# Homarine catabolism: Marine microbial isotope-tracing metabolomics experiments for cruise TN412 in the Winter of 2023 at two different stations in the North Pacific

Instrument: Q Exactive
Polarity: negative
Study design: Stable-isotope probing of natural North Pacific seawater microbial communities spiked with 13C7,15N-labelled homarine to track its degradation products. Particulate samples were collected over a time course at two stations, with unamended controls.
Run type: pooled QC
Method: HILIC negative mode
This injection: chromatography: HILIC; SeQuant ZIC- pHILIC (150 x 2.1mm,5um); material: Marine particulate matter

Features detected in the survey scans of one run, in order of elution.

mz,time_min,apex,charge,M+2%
129.045,5.16,4.8e4,-,-
212.132,5.16,4.6e4,-,-
76.987,5.18,3.1e5,-,-
201.078,5.18,1.4e5,-,-
100.003,5.18,4.2e4,-,-
61.115,5.19,2.0e5,-,-
203.093,5.19,1.1e5,-,-
143.035,5.19,8.2e4,-,-
336.328,5.19,7.5e4,-,-
152.082,5.19,5.4e4,-,-
207.088,5.19,4.6e4,-,-
97.003,5.19,4.4e4,-,-
134.046,5.21,3.1e5,-,-
108.039,5.21,1.2e5,-,-
199.073,5.21,9.7e4,-,-
239.105,5.21,8.5e4,-,-
201.089,5.21,8.5e4,-,-
218.105,5.21,7.9e4,-,-
199.062,5.21,6.7e4,-,-
112.051,5.21,6.1e4,-,-
119.043,5.21,6.0e4,-,-
158.035,5.21,5.3e4,-,-
180.077,5.21,5.0e4,-,-
192.089,5.21,4.9e4,-,-
111.055,5.22,5.1e5,-,-
134.035,5.22,5.0e5,-,-
121.040,5.22,2.5e5,-,-
135.055,5.22,1.8e5,-,-
107.037,5.22,1.7e5,-,-
123.067,5.22,1.4e5,-,-
119.024,5.22,1.4e5,-,-
122.071,5.22,1.2e5,-,-
127.050,5.22,9.2e4,-,-
229.084,5.22,8.4e4,-,-
125.071,5.22,6.7e4,-,-
242.105,5.22,6.5e4,-,-
147.056,5.22,6.4e4,-,-
139.062,5.22,6.1e4,-,-
175.098,5.22,6.1e4,-,-
224.094,5.22,6.0e4,-,-
149.054,5.22,5.9e4,-,-
179.093,5.22,5.5e4,-,-
164.057,5.22,5.3e4,-,-
251.105,5.22,4.5e4,-,-
108.032,5.22,4.5e4,-,-
135.043,5.24,6.0e4,-,-
158.055,5.24,5.9e4,-,-
103.039,5.26,9.7e4,-,-
99.055,5.27,5.7e4,-,-
126.030,5.27,4.7e4,-,-
61.002,5.29,2.4e5,-,-
109.051,5.29,9.4e4,-,-
116.933,5.29,5.3e4,-,-
282.111,5.29,4.3e4,-,-
93.000,5.33,2.7e5,-,-
115.039,5.33,1.1e5,-,-
131.061,5.33,5.7e4,-,-
134.046,5.35,3.5e5,-,-
187.073,5.35,7.9e4,-,-
160.087,5.36,4.3e4,-,-
166.062,5.38,1.1e5,-,-
107.060,5.38,5.9e4,-,-
164.057,5.38,5.4e4,-,-
124.059,5.38,5.0e4,-,-
123.038,5.38,4.3e4,-,-
94.040,5.39,1.1e5,-,-
214.080,5.42,1.3e5,-,-
114.935,5.42,6.5e4,-,-
61.017,5.44,1.8e5,-,-
153.066,5.45,4.9e4,-,-
199.098,5.45,4.6e4,-,-
116.024,5.47,1.8e5,-,-
135.970,5.47,6.5e4,-,-
255.100,5.48,6.5e4,-,-
238.128,5.48,5.5e4,-,-
149.071,5.48,5.1e4,-,-
132.039,5.48,4.8e4,-,-
151.039,5.50,5.0e4,-,-
71.013,5.52,5.2e4,-,-
337.906,5.56,4.3e4,-,-
164.057,5.59,4.4e4,-,-
108.019,5.61,2.5e5,-,-
133.040,5.61,1.9e5,-,-
133.059,5.61,1.8e5,-,-
158.046,5.61,1.7e5,-,-
160.062,5.61,1.7e5,-,-
104.024,5.61,1.7e5,-,-
94.040,5.61,1.6e5,-,-
148.062,5.61,1.5e5,-,-
188.057,5.61,1.1e5,-,-
115.029,5.61,1.1e5,-,-
149.082,5.61,1.0e5,-,-
134.059,5.61,9.6e4,-,-
200.057,5.61,9.2e4,-,-
226.073,5.61,7.7e4,-,-
189.089,5.61,7.0e4,-,-
172.051,5.61,5.9e4,-,-
187.081,5.61,5.8e4,-,-
159.031,5.61,5.6e4,-,-
241.085,5.61,5.5e4,-,-
192.089,5.61,5.5e4,-,-
110.071,5.61,5.3e4,-,-
231.100,5.61,5.3e4,-,-
181.051,5.61,4.8e4,-,-
132.039,5.61,4.8e4,-,-
311.169,5.61,4.6e4,-,-
100.003,5.61,4.3e4,-,-
61.027,5.62,6.6e4,-,-
96.044,5.62,6.3e4,-,-
293.176,5.62,5.9e4,-,-
151.070,5.62,4.8e4,-,-
180.077,5.64,5.5e4,-,-
72.992,5.64,5.3e4,-,-
61.001,5.65,3.1e5,-,-
256.236,5.65,1.1e5,-,-
119.048,5.65,1.1e5,-,-
122.054,5.65,9.1e4,-,-
166.062,5.65,8.9e4,-,-
215.105,5.65,8.4e4,-,-
112.039,5.65,8.0e4,-,-
199.170,5.65,5.9e4,-,-
217.084,5.65,5.8e4,-,-
269.116,5.65,5.1e4,-,-
251.105,5.65,4.9e4,-,-
172.957,5.65,4.9e4,-,-
170.072,5.65,4.9e4,-,-
214.110,5.65,4.6e4,-,-
252.100,5.65,4.3e4,-,-
149.071,5.65,4.3e4,-,-
214.081,5.67,1.0e5,-,-
108.032,5.68,4.9e4,-,-
95.975,5.68,4.6e4,-,-
99.055,5.70,6.1e4,-,-
129.045,5.70,5.8e4,-,-
215.094,5.70,4.3e4,-,-
61.027,5.76,5.9e4,-,-
114.935,5.78,7.0e4,-,-
238.128,5.82,5.0e4,-,-
89.023,5.82,4.6e4,-,-
61.001,5.84,2.9e5,-,-
114.019,5.84,1.3e5,-,-
117.020,5.84,1.0e5,-,-
197.083,5.84,7.2e4,-,-
115.050,5.84,6.5e4,-,-
151.050,5.84,6.3e4,-,-
252.100,5.84,5.4e4,-,-
158.055,5.84,5.0e4,-,-
73.016,5.84,5.0e4,-,-
283.638,5.84,4.7e4,-,-
199.170,5.84,4.7e4,-,-
154.061,5.84,4.6e4,-,-
141.001,5.85,8.8e4,-,-
100.003,5.85,4.3e4,-,-
207.066,5.87,9.6e4,-,-
266.116,5.87,4.7e4,-,-
170.072,5.87,4.6e4,-,-
114.935,5.90,7.0e4,-,-
154.087,5.90,6.1e4,-,-
166.062,5.91,8.1e4,-,-
94.004,5.91,7.7e4,-,-
137.054,5.91,5.5e4,-,-
149.054,5.91,5.0e4,-,-
223.074,5.91,4.7e4,-,-
64.005,5.91,4.3e4,-,-
61.115,5.93,2.0e5,-,-
61.017,5.93,2.0e5,-,-
212.132,5.93,4.4e4,-,-
61.004,5.94,7.0e4,-,-
337.907,5.94,6.3e4,-,-
122.035,5.96,4.2e5,-,-
61.002,5.96,8.9e4,-,-
164.065,5.96,7.9e4,-,-
103.029,5.96,6.4e4,-,-
76.003,5.96,6.0e4,-,-
199.062,5.96,4.8e4,-,-
146.046,5.97,7.3e4,-,-
62.984,5.99,1.7e5,-,-
273.077,5.99,8.5e4,-,-
121.029,5.99,7.9e4,-,-
293.177,5.99,4.7e4,-,-
135.944,6.00,1.3e5,-,-
116.933,6.00,4.9e4,-,-
231.944,6.04,6.1e4,-,-
61.001,6.05,4.2e5,-,-
89.023,6.05,5.3e4,-,-
115.039,6.05,5.0e4,-,-
61.978,6.08,7.0e4,-,-
61.017,6.10,1.2e5,-,-
224.094,6.10,4.8e4,-,-
61.036,6.13,9.4e4,-,-
207.088,6.13,4.4e4,-,-
149.071,6.13,4.3e4,-,-
93.028,6.14,6.1e4,-,-
64.018,6.14,6.0e4,-,-
179.057,6.14,5.7e4,-,-
141.066,6.14,5.4e4,-,-
151.050,6.14,4.9e4,-,-
122.054,6.14,4.5e4,-,-
169.051,6.16,1.1e5,-,-
132.019,6.16,4.5e4,-,-
